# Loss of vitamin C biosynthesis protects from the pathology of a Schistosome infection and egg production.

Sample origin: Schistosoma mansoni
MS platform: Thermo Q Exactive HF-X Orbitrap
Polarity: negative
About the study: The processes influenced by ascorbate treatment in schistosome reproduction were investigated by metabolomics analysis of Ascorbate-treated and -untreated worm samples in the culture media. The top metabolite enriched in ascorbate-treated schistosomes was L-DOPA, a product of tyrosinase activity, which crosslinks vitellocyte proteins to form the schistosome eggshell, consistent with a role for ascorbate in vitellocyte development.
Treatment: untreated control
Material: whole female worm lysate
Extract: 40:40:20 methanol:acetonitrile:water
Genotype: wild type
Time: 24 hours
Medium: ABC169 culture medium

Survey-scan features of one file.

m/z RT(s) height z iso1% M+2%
190.018 549 2.7e5 - - -
561.955 549 2.4e5 - - -
408.012 549 2.4e5 - - -
262.996 549 1.7e5 - - -
255.310 549 1.6e5 - - -
106.507 549 1.3e5 - - -
296.870 549 1.2e5 - - -
489.042 549 1.1e5 - - -
347.040 550 1.5e6 1 13 -
101.061 550 1.4e6 - - -
463.978 550 3.1e5 - - -
378.981 550 2.2e5 - - -
202.072 550 2.0e5 - - -
686.052 550 1.7e5 - - -
360.116 550 1.6e5 - - -
238.977 550 1.5e5 - - -
567.962 550 1.4e5 - - -
290.036 550 1.1e5 - - -
237.125 550 1.0e5 - - -
94.981 551 2.7e6 - - -
426.009 551 2.8e5 - - -
225.390 551 2.0e5 - - -
416.966 551 1.4e5 - - -
297.153 551 1.2e5 - - -
445.017 551 1.2e5 - - -
96.964 551 1.1e5 - - -
175.025 552 3.1e6 1 6 -
448.004 552 8.7e5 1 14 -
314.880 552 2.9e5 - - -
519.052 552 1.6e5 - - -
119.011 552 1.5e5 - - -
255.225 552 1.5e5 - - -
144.992 552 1.4e5 - - -
157.014 552 1.3e5 - - -
192.023 552 1.0e5 - - -
503.999 553 3.3e5 - - -
181.014 553 3.0e5 - - -
133.043 554 3.4e5 - - -
132.986 554 2.5e5 - - -
133.010 554 1.3e5 - - -
